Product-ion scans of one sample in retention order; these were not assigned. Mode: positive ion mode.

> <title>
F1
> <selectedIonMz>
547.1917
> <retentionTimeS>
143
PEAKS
- 115.956:10
- 164.081:5
- 233.080:17
- 250.896:8
- 266.133:4
- 267.159:6
- 295.290:3
- 336.977:7
- 337.021:11
- 337.101:100
- 337.758:6
- 337.931:8
- 338.106:44
- 339.103:8
- 345.826:3
- 433.900:8
- 526.998:6
- 545.115:9

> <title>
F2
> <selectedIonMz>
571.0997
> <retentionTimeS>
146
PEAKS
- 124.037:2
- 156.015:1
- 203.133:2
- 226.023:2
- 267.091:1
- 271.026:2
- 279.095:1
- 280.084:1
- 292.196:1
- 293.016:19
- 294.019:8
- 295.000:3
- 301.073:100
- 302.074:16
- 303.063:6
- 337.106:2
- 345.012:1
- 366.038:1

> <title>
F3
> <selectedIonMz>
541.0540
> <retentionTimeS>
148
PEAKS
- 95.011:2
- 116.030:2
- 149.046:3
- 156.012:21
- 177.978:2
- 225.100:2
- 261.061:2
- 262.112:2
- 271.029:100
- 272.034:14
- 273.028:7
- 274.029:3
- 337.109:3
- 361.947:3
- 424.436:2
- 453.950:2
- 500.996:3
- 510.019:2

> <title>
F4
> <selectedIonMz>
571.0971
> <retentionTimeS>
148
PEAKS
- 209.989:8
- 235.977:10
- 271.028:8
- 273.094:5
- 292.983:9
- 293.010:10
- 301.022:8
- 301.072:100
- 301.175:7
- 302.069:8
- 303.072:9
- 337.102:16
- 338.113:5
- 365.128:11
- 400.124:3
- 498.168:6
- 531.266:5
- 558.122:3

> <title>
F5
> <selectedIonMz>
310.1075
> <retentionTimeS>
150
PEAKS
- 179.055:2
- 182.039:2
- 210.063:5
- 210.095:4
- 230.108:3
- 238.056:2
- 238.077:12
- 239.041:2
- 239.095:3
- 239.242:2
- 282.003:2
- 282.063:7
- 282.080:8
- 283.051:4
- 283.087:2
- 289.033:3
- 306.913:1
- 310.109:100

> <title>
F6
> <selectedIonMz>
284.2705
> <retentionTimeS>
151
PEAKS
- 93.069:33
- 109.105:16
- 129.093:27
- 139.105:26
- 141.166:21
- 155.149:19
- 157.106:22
- 185.149:23
- 191.174:17
- 209.140:18
- 209.192:30
- 225.075:21
- 231.198:18
- 233.112:16
- 241.227:18
- 247.246:49
- 265.199:20
- 265.254:100

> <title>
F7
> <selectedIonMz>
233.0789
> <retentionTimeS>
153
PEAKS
- 160.987:100
- 176.867:19
- 206.109:88
- 217.116:95

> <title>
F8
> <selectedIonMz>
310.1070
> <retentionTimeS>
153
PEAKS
- 99.041:21
- 105.030:39
- 125.104:13
- 148.082:17
- 182.058:10
- 183.099:4
- 194.953:7
- 210.070:9
- 221.073:16
- 227.028:12
- 238.079:36
- 272.916:6
- 282.054:28
- 282.082:29
- 310.108:100

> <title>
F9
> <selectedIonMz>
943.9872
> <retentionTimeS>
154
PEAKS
- 95.036:5
- 241.145:7
- 333.000:5
- 337.087:6
- 365.068:6
- 365.134:5
- 397.189:8
- 404.975:7
- 407.056:6
- 453.933:5
- 480.463:8
- 522.238:7
- 677.938:5
- 685.037:5
- 768.855:4
- 796.983:5
- 896.876:7
- 943.990:100

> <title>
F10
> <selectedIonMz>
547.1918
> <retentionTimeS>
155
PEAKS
- 115.956:7
- 131.966:9
- 160.997:6
- 233.079:29
- 246.144:6
- 253.080:6
- 256.965:5
- 287.033:6
- 313.184:6
- 337.106:100
- 338.048:8
- 338.106:30
- 339.215:5
- 342.926:5
- 365.091:5
- 377.980:5
- 453.925:7
- 488.162:5

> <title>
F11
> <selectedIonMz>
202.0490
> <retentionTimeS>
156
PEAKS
- 87.030:100
- 95.085:68
- 131.114:90
- 174.045:61
- 185.096:65

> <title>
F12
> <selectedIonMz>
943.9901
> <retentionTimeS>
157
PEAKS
- 337.103:13
- 339.075:10
- 452.979:7
- 479.083:6
- 625.437:5
- 625.907:8
- 640.963:9
- 643.136:5
- 643.308:7
- 657.981:6
- 658.102:6
- 661.237:6
- 677.998:6
- 682.958:10
- 703.287:7
- 830.027:6
- 922.039:11
- 943.983:100

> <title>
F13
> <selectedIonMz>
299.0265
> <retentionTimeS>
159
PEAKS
- 85.100:20
- 108.043:19
- 116.023:14
- 136.040:26
- 149.120:19
- 179.106:16
- 184.007:100
- 184.123:14
- 185.009:21
- 186.130:16
- 222.126:15
- 247.108:20
- 257.162:18
- 257.243:45
- 275.266:22
- 280.214:22
- 282.296:20
- 299.023:83

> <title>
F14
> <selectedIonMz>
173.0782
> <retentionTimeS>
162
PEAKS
- 105.018:15
- 131.931:19
- 131.997:45
- 149.995:13
- 150.013:33
- 155.083:22
- 155.108:44
- 173.081:100

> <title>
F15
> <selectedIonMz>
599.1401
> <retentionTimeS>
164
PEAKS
- 156.011:17
- 157.018:4
- 191.952:2
- 284.876:2
- 284.955:5
- 285.022:100
- 285.976:2
- 286.021:16
- 286.928:2
- 287.019:24
- 288.028:2
- 310.014:5
- 313.162:2
- 319.213:2
- 337.079:2
- 337.219:2
- 338.030:2
- 338.117:2

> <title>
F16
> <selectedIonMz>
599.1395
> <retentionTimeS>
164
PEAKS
- 92.047:2
- 108.047:7
- 149.060:3
- 156.012:17
- 157.008:4
- 158.004:4
- 191.959:2
- 237.145:2
- 265.158:3
- 283.155:2
- 285.022:100
- 286.030:12
- 287.015:34
- 311.248:2
- 313.154:2
- 317.188:2
- 351.017:2
- 358.996:3

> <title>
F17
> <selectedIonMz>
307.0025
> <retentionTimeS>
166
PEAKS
- 107.072:75
- 216.000:72
- 244.095:86
- 247.221:47
- 265.248:84
- 283.003:52
- 304.762:58
- 305.140:70
- 305.161:100
- 305.222:65

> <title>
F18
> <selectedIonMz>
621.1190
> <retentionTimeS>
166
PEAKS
- 197.032:2
- 245.078:3
- 248.911:3
- 307.176:3
- 327.060:3
- 331.878:3
- 337.030:4
- 337.106:100
- 338.109:23
- 339.099:6
- 339.219:3
- 356.263:3
- 365.134:3
- 365.256:4
- 366.112:4
- 371.212:3
- 451.960:4
- 540.015:3

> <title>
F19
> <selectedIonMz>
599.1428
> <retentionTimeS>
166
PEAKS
- 101.026:18
- 156.013:60
- 267.038:11
- 283.161:18
- 284.958:12
- 285.022:100
- 286.021:29
- 286.136:13
- 286.979:19
- 287.007:34
- 313.091:10
- 319.204:11
- 337.100:25
- 366.128:13
- 391.094:12
- 407.024:15
- 407.058:16
- 597.380:14

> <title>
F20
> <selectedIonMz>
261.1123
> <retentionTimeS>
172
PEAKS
- 149.156:29
- 223.120:100
- 228.105:69
- 259.080:18

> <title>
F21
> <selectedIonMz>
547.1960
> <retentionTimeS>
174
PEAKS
- 149.067:5
- 233.074:17
- 235.064:6
- 241.053:6
- 242.008:6
- 250.914:4
- 261.207:6
- 337.007:5
- 337.034:5
- 337.096:100
- 337.925:6
- 338.114:21
- 339.080:5
- 339.113:6
- 452.913:5
- 513.192:5
- 515.442:5
- 538.522:6

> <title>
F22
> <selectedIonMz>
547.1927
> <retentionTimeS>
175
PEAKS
- 170.973:4
- 220.808:5
- 233.077:10
- 233.109:5
- 235.098:5
- 297.943:3
- 329.197:3
- 336.838:4
- 337.106:100
- 337.691:2
- 338.040:4
- 338.107:29
- 339.089:3
- 436.917:2
- 504.297:4

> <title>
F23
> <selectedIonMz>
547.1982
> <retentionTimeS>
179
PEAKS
- 95.018:5
- 163.080:5
- 215.029:6
- 231.100:6
- 233.076:18
- 234.078:11
- 273.907:5
- 279.192:5
- 282.009:6
- 321.940:7
- 329.201:6
- 330.045:5
- 337.102:100
- 338.110:15
- 340.121:7
- 355.125:6
- 389.128:5
- 505.230:9

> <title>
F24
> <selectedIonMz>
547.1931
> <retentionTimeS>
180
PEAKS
- 98.000:5
- 133.969:8
- 221.160:7
- 233.083:13
- 261.973:8
- 269.053:5
- 270.097:4
- 270.118:5
- 271.112:4
- 336.993:7
- 337.027:9
- 337.108:100
- 338.099:22
- 339.081:5
- 339.111:11
- 341.255:4
- 344.998:5
- 399.088:6

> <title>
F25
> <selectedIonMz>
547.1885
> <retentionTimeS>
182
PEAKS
- 208.045:6
- 228.107:5
- 233.074:24
- 234.093:5
- 243.265:5
- 267.151:4
- 270.111:13
- 285.062:4
- 337.103:100
- 338.094:18
- 339.089:4
- 358.905:4
- 365.134:5
- 392.086:6
- 411.912:4
- 513.107:6
- 516.208:5
- 538.025:4

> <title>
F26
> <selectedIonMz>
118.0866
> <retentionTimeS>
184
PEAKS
- 98.005:3
- 118.090:100

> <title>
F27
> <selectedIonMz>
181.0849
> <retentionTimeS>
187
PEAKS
- 125.061:21
- 159.972:23
- 181.083:100

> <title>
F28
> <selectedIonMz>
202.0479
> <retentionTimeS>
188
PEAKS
- 112.977:11
- 188.100:10
- 195.098:9
- 202.049:100

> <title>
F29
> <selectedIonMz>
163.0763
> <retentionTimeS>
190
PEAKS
- 105.010:11
- 105.034:45
- 105.884:4
- 163.079:100

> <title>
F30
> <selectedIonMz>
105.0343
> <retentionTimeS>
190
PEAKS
- 104.070:15
- 105.035:100
- 105.073:32
- 105.327:3

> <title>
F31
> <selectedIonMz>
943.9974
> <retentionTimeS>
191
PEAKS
- 231.064:5
- 320.911:8
- 328.984:7
- 338.101:9
- 354.969:6
- 396.045:5
- 460.871:5
- 480.479:9
- 526.736:5
- 533.070:5
- 545.935:6
- 596.932:6
- 626.887:6
- 745.916:6
- 901.976:7
- 922.062:5
- 940.932:9
- 943.989:100

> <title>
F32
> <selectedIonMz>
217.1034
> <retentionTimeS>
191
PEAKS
- 105.033:100
- 174.129:32
- 215.022:89
- 217.103:84

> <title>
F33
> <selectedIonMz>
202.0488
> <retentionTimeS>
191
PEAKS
- 117.853:25
- 183.100:64
- 187.092:100

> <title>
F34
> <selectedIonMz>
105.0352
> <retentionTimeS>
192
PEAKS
- 104.073:15
- 104.698:4
- 105.033:100

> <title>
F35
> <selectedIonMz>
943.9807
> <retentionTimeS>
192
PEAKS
- 314.997:7
- 315.189:6
- 320.912:7
- 321.211:13
- 337.091:6
- 338.107:6
- 366.145:6
- 391.155:6
- 514.750:6
- 527.058:6
- 555.996:8
- 566.981:8
- 600.897:7
- 627.340:5
- 664.344:8
- 827.498:6
- 836.788:6
- 943.990:100

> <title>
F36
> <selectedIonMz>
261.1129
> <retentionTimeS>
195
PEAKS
- 194.076:11
- 199.086:11
- 203.035:14
- 221.067:19
- 231.118:18
- 245.072:15
- 261.115:100

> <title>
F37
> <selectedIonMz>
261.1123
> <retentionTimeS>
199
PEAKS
- 105.027:55
- 132.990:85
- 199.118:60
- 215.031:76
- 224.998:60
- 225.046:100
- 257.168:76

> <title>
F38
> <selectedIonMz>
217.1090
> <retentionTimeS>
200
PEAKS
- 105.035:100
- 179.002:30
- 194.968:18
- 195.060:20
- 196.979:16
- 197.008:17
- 200.944:15
- 215.025:30

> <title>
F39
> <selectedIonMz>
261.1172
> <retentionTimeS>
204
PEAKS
- 90.031:22
- 205.072:13
- 214.051:12
- 247.090:22
- 261.115:100

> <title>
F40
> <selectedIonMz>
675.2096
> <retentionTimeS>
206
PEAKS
- 163.079:1
- 296.193:1
- 333.002:2
- 333.064:27
- 334.034:2
- 334.071:4
- 335.055:2
- 336.153:1
- 337.102:10
- 343.161:2
- 349.028:1
- 365.031:2
- 365.135:100
- 366.035:1
- 366.136:17
- 367.155:1
- 407.039:1
- 631.278:1

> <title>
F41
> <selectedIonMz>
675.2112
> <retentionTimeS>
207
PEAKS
- 150.065:2
- 163.062:2
- 163.077:3
- 315.104:3
- 333.014:5
- 333.064:14
- 334.042:2
- 335.056:3
- 337.105:27
- 338.118:2
- 343.152:3
- 359.071:2
- 364.108:2
- 365.025:2
- 365.136:100
- 366.099:4
- 366.141:11
- 408.062:2

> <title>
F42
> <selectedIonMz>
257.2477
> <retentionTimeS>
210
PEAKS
- 111.125:47
- 117.088:65
- 163.080:77
- 196.180:100
- 196.990:64
- 221.006:51
- 235.069:60
- 247.080:44
- 251.125:70

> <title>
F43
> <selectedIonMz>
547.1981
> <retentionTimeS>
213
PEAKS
- 115.934:5
- 115.955:2
- 133.974:2
- 163.074:4
- 232.067:3
- 233.045:10
- 233.081:22
- 324.666:2
- 328.962:4
- 335.217:6
- 337.103:100
- 338.109:29
- 339.813:2
- 365.139:4
- 372.972:4
- 376.047:4
- 447.000:4
- 486.327:3

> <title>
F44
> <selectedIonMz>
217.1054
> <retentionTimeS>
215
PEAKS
- 105.033:66
- 178.981:19
- 193.924:10
- 197.009:22
- 215.028:27
- 217.105:100

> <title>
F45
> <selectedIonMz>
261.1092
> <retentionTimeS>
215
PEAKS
- 160.933:68
- 178.937:55
- 214.892:100

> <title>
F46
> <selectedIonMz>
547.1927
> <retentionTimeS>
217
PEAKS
- 113.962:5
- 115.957:4
- 213.079:5
- 222.976:3
- 231.067:4
- 233.071:20
- 235.084:8
- 321.932:4
- 337.033:2
- 337.106:100
- 338.102:15
- 339.101:5
- 365.143:8
- 365.729:3
- 365.845:2
- 378.149:4
- 393.105:3
- 545.164:2

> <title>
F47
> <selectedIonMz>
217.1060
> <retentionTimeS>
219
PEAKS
- 105.013:40
- 105.032:100
- 172.946:14
- 178.970:20
- 178.999:10
- 195.046:19
- 197.005:20
- 215.027:22
- 217.105:41

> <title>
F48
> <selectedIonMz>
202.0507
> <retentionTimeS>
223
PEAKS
- 87.023:11
- 114.030:4
- 199.055:10
- 202.051:100

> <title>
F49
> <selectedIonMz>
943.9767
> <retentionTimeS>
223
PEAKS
- 101.117:8
- 211.048:6
- 309.155:10
- 314.894:5
- 337.098:6
- 337.118:7
- 338.104:5
- 340.956:9
- 418.662:12
- 527.298:7
- 545.947:8
- 620.261:10
- 623.231:7
- 663.362:8
- 663.394:5
- 884.778:6
- 909.021:5
- 943.964:100

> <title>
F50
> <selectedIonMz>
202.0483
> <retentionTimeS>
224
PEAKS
- 87.037:13
- 177.972:11
- 202.049:100

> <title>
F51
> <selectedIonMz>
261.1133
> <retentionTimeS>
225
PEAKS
- 156.153:18
- 177.049:68
- 208.951:72
- 245.079:100
- 255.063:33

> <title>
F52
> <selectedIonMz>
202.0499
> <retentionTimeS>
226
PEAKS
- 118.067:7
- 177.936:8
- 191.018:37
- 202.050:100

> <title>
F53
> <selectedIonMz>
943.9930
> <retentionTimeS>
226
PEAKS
- 149.054:100
- 233.094:44
- 261.054:47
- 275.067:44
- 366.134:76
- 400.105:68
- 446.927:59
- 472.049:40
- 475.059:63
- 623.306:82
- 626.966:28
- 631.073:42
- 641.175:28
- 657.939:29
- 847.217:58
- 868.884:51
- 930.521:28
- 941.090:68

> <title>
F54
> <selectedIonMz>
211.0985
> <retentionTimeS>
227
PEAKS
- 93.072:23
- 105.038:25
- 149.026:23
- 149.064:100
- 150.071:17
- 159.109:26
- 196.987:29

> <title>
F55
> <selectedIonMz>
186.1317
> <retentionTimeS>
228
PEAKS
- 93.035:15
- 97.017:11
- 117.957:10
- 145.111:22
- 150.098:7
- 163.085:22
- 163.117:100
- 182.126:27
- 183.142:20

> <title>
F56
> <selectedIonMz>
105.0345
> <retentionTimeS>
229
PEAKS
- 105.033:100
- 105.054:16
- 105.074:23

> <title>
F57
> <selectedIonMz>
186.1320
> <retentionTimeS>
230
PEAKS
- 127.092:11
- 163.086:37
- 163.116:100
- 164.099:16
- 164.121:11
- 165.116:7
- 167.113:19
- 169.110:4
- 170.025:11
- 170.057:15
- 173.216:9
- 176.028:21
- 181.129:13
- 181.928:7
- 181.955:15
- 182.107:13

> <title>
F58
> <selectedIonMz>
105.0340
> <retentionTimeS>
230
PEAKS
- 104.920:12
- 104.991:12
- 105.003:9
- 105.034:100
- 105.068:13

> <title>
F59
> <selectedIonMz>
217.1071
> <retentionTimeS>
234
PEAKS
- 105.034:55
- 106.031:18
- 215.009:5
- 217.107:100

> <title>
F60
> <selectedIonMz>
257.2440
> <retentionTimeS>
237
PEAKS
- 86.060:100
- 101.045:20
- 110.896:20
- 149.119:83
- 160.986:83
- 172.014:20
- 214.911:26
- 215.047:31
- 241.108:69
- 247.075:93

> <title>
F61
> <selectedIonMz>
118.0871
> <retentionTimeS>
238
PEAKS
- 118.049:16
- 118.083:100

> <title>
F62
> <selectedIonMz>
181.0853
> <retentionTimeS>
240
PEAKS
- 119.874:8
- 125.142:29
- 127.966:8
- 137.096:26
- 159.970:18
- 162.129:30
- 165.131:19
- 181.083:100

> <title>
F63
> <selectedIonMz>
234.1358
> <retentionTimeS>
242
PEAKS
- 91.039:28
- 91.054:34
- 92.033:15
- 106.035:13
- 117.067:22
- 155.077:12
- 156.087:20
- 178.075:10
- 180.090:12
- 191.081:42
- 192.087:9
- 193.100:10
- 203.087:9
- 204.106:9
- 205.110:31
- 218.114:26
- 219.108:9
- 234.139:100

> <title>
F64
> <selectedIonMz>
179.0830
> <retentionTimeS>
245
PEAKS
- 90.341:6
- 179.086:100

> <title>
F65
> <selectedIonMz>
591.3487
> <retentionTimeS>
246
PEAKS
- 91.055:3
- 117.068:3
- 179.084:3
- 191.084:4
- 193.087:3
- 233.134:13
- 277.091:2
- 278.062:5
- 278.117:4
- 278.189:100
- 279.139:5
- 279.194:21
- 280.171:3
- 314.221:2
- 337.074:2
- 337.101:2
- 338.105:2
- 440.788:2

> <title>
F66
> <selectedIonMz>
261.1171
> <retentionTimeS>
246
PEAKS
- 116.935:47
- 214.217:88
- 221.079:72
- 234.037:85
- 254.965:63
- 258.077:55
- 259.088:100

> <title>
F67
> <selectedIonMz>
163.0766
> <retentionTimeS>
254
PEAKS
- 105.034:25
- 118.992:9
- 131.911:4
- 139.987:8
- 150.074:2
- 163.073:100

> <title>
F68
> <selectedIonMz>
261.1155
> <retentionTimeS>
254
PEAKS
- 105.031:54
- 150.101:30
- 185.000:100
- 199.136:37
- 203.022:64
- 203.038:73
- 245.070:74
- 245.227:85

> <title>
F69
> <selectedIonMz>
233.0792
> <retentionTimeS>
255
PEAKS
- 105.034:16
- 110.102:11
- 153.024:3
- 186.020:13
- 201.013:12
- 214.981:12
- 215.018:17
- 219.107:9
- 233.081:100

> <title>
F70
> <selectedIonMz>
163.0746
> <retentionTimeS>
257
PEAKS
- 105.036:45
- 163.075:100

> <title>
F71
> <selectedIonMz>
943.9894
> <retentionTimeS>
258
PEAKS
- 251.115:10
- 322.833:9
- 337.106:10
- 338.123:12
- 354.142:9
- 365.143:7
- 407.978:9
- 422.975:8
- 486.741:10
- 494.890:10
- 495.116:9
- 703.199:14
- 717.214:8
- 736.073:9
- 770.419:8
- 824.611:7
- 828.480:8
- 943.977:100

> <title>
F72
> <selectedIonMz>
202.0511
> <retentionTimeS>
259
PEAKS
- 165.158:4
- 183.105:6
- 185.072:9
- 202.048:100

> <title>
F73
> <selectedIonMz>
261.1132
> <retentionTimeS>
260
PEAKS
- 95.064:26
- 105.039:11
- 129.054:23
- 230.014:9
- 261.110:100

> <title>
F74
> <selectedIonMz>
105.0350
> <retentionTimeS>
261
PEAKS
- 104.504:19
- 105.035:100
- 105.077:18

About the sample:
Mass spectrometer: maXis
Method: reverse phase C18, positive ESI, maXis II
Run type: pooled QC
Title: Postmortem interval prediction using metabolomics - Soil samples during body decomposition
